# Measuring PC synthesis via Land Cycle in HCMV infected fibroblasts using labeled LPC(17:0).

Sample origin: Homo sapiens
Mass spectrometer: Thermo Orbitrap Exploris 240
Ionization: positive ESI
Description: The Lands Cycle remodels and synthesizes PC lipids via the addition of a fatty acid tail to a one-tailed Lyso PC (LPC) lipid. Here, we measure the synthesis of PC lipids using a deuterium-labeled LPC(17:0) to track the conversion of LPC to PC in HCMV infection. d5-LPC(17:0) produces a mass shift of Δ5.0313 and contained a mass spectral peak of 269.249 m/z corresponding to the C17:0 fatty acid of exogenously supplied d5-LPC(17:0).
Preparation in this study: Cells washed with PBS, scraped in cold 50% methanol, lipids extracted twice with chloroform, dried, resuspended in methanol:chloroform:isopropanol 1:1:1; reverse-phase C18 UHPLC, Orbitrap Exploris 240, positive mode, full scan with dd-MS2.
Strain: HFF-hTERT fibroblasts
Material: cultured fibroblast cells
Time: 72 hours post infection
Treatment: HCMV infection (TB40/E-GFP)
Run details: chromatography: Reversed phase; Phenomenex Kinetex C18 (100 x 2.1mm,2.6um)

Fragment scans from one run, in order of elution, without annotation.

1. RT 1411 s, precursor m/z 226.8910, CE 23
<peaks>
57.0104; 18
65.0494; 19
75.8751; 20
85.8863; 17
144.1444; 18
180.8004; 17
202.0780; 100
226.8910; 25
</peaks>

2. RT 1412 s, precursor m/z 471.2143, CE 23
<peaks>
92.1031; 17
199.7625; 14
202.0777; 100
228.9703; 74
285.8415; 15
320.8393; 15
334.7744; 15
363.7775; 15
463.7016; 20
471.2157; 77
</peaks>

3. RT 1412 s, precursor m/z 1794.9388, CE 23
<peaks>
184.6998; 14
202.0779; 100
203.0823; 14
205.4651; 14
246.7170; 13
378.3291; 16
471.2377; 13
522.0121; 14
623.7555; 15
746.7892; 15
</peaks>

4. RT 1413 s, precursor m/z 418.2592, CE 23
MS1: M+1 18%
<peaks>
50.7072; 82
52.1120; 95
57.5376; 95
78.6324; 84
158.2566; 88
231.3511; 86
236.8784; 84
268.5122; 100
336.7285; 92
339.4491; 86
</peaks>

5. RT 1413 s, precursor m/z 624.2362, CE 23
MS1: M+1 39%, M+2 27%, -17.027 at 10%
<peaks>
71.8874; 48
177.0847; 52
206.8199; 52
228.9682; 100
335.8432; 51
</peaks>

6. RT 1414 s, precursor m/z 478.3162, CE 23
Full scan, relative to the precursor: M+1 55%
<peaks>
88.9781; 82
178.9867; 87
214.8248; 79
228.9636; 100
453.4390; 74
469.8232; 79
</peaks>

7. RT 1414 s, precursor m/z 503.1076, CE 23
<peaks>
62.9901; 33
274.2013; 32
278.2475; 33
281.0510; 55
299.0613; 89
344.9767; 45
362.8052; 35
366.3606; 37
415.0365; 100
</peaks>

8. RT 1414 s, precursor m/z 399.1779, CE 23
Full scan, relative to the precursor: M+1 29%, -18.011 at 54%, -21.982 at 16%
<peaks>
93.9956; 2
100.8800; 2
125.1376; 2
236.7419; 2
295.9650; 2
399.1775; 100
</peaks>

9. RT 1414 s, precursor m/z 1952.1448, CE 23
<peaks>
157.0709; 18
198.7365; 21
228.9657; 100
240.2784; 19
375.3157; 19
615.5778; 19
660.6178; 18
669.3458; 18
830.6246; 17
867.1608; 18
1092.0193; 22
1259.1062; 19
</peaks>

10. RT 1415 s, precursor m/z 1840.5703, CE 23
<peaks>
204.3420; 84
215.4042; 80
224.0364; 77
233.7673; 84
336.4592; 83
379.0182; 82
543.6905; 85
565.7350; 86
604.3640; 100
868.9048; 86
1096.5437; 82
1525.9226; 92
1791.9547; 98
</peaks>

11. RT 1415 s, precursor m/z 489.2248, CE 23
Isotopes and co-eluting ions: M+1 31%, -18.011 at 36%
<peaks>
52.0015; 5
142.8708; 5
228.9596; 11
228.9739; 9
269.3232; 5
371.3267; 5
489.2247; 100
</peaks>

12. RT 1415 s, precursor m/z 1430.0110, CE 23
<peaks>
202.0894; 100
207.0485; 66
208.8088; 64
239.3036; 75
380.2663; 75
417.1147; 72
526.4138; 85
976.2496; 77
1261.1510; 68
</peaks>

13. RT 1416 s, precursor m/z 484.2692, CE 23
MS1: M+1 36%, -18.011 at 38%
<peaks>
54.9772; 26
55.9693; 26
59.9624; 25
65.8871; 28
66.0202; 27
169.0015; 29
202.0895; 46
383.2676; 26
484.2749; 100
</peaks>

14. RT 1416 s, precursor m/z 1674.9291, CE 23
<peaks>
157.0804; 80
161.3173; 79
195.4270; 84
287.3000; 85
563.7230; 96
662.5791; 95
674.0313; 93
786.3474; 83
1347.2523; 100
</peaks>

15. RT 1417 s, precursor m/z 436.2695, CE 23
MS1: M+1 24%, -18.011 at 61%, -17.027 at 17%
<peaks>
50.0806; 85
55.9172; 88
96.9962; 100
109.0769; 74
119.9785; 90
160.0276; 86
167.9539; 79
201.1635; 72
285.7014; 94
320.1427; 81
378.2274; 83
397.2141; 85
403.7867; 73
</peaks>

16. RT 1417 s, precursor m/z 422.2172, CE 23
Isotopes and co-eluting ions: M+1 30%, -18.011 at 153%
<peaks>
82.0158; 91
85.0152; 91
88.9782; 94
104.9468; 89
132.8959; 100
172.1295; 84
332.3631; 95
358.1051; 94
410.2299; 93
</peaks>

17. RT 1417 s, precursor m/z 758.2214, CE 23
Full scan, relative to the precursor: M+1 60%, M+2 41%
<peaks>
80.9478; 6
107.9669; 7
149.0448; 11
189.9574; 6
221.0853; 16
225.0430; 8
239.0950; 16
281.0507; 32
295.1031; 7
299.0614; 100
341.0166; 11
355.0702; 46
359.0286; 33
415.0371; 51
429.0884; 47
503.1075; 61
688.9948; 6
758.2239; 6
</peaks>

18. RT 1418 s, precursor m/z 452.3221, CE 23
<peaks>
58.0637; 49
79.0349; 52
93.0254; 53
196.8062; 62
202.0895; 100
355.8854; 50
</peaks>

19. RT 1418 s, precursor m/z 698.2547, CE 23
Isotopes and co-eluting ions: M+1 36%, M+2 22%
<peaks>
94.9033; 88
181.8577; 74
295.1035; 100
305.7819; 71
435.5232; 82
595.2001; 88
</peaks>

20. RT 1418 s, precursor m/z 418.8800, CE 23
<peaks>
53.8002; 46
54.1021; 47
116.6201; 46
121.1909; 44
144.2786; 43
181.8403; 46
188.3937; 45
196.2967; 46
202.0895; 100
412.8715; 46
</peaks>

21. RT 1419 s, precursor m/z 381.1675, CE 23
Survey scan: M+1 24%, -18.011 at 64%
<peaks>
53.0019; 5
102.9837; 5
106.9941; 6
123.1119; 6
145.9485; 5
168.1361; 6
202.0895; 10
290.9673; 5
298.8184; 5
381.1669; 100
</peaks>

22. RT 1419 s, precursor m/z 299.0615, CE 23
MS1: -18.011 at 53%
<peaks>
108.1283; 86
179.1037; 82
267.7661; 100
278.0818; 89
</peaks>

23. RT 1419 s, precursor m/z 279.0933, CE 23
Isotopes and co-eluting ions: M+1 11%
<peaks>
86.0337; 5
112.8552; 5
154.9071; 5
202.0895; 10
228.9634; 7
252.7661; 4
279.0931; 100
</peaks>

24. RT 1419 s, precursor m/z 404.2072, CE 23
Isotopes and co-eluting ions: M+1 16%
<peaks>
57.9413; 100
106.0148; 86
147.8519; 76
225.1461; 81
232.1928; 76
235.8178; 90
236.9747; 76
248.0645; 80
275.9982; 77
308.3764; 77
360.4226; 81
</peaks>

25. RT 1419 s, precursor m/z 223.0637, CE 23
<peaks>
121.0493; 17
138.9302; 17
223.0635; 100
</peaks>

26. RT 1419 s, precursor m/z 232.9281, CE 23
<peaks>
101.9673; 46
202.0895; 100
</peaks>

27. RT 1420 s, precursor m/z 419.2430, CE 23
<peaks>
61.0805; 100
80.0687; 84
88.8842; 95
135.1780; 87
</peaks>

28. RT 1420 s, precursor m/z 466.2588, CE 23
<peaks>
50.0263; 88
75.9248; 78
75.9337; 86
98.0091; 80
139.0672; 100
230.8330; 82
338.0815; 91
</peaks>

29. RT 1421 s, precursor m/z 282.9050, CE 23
<peaks>
65.3780; 100
77.1683; 86
83.1491; 87
84.8534; 99
95.1181; 93
114.2258; 95
119.8296; 91
125.4838; 85
276.4331; 92
</peaks>

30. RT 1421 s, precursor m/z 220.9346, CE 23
<peaks>
49.4476; 20
51.2757; 24
62.7644; 22
68.5636; 23
69.5920; 20
90.9768; 100
99.7886; 21
187.0747; 20
</peaks>
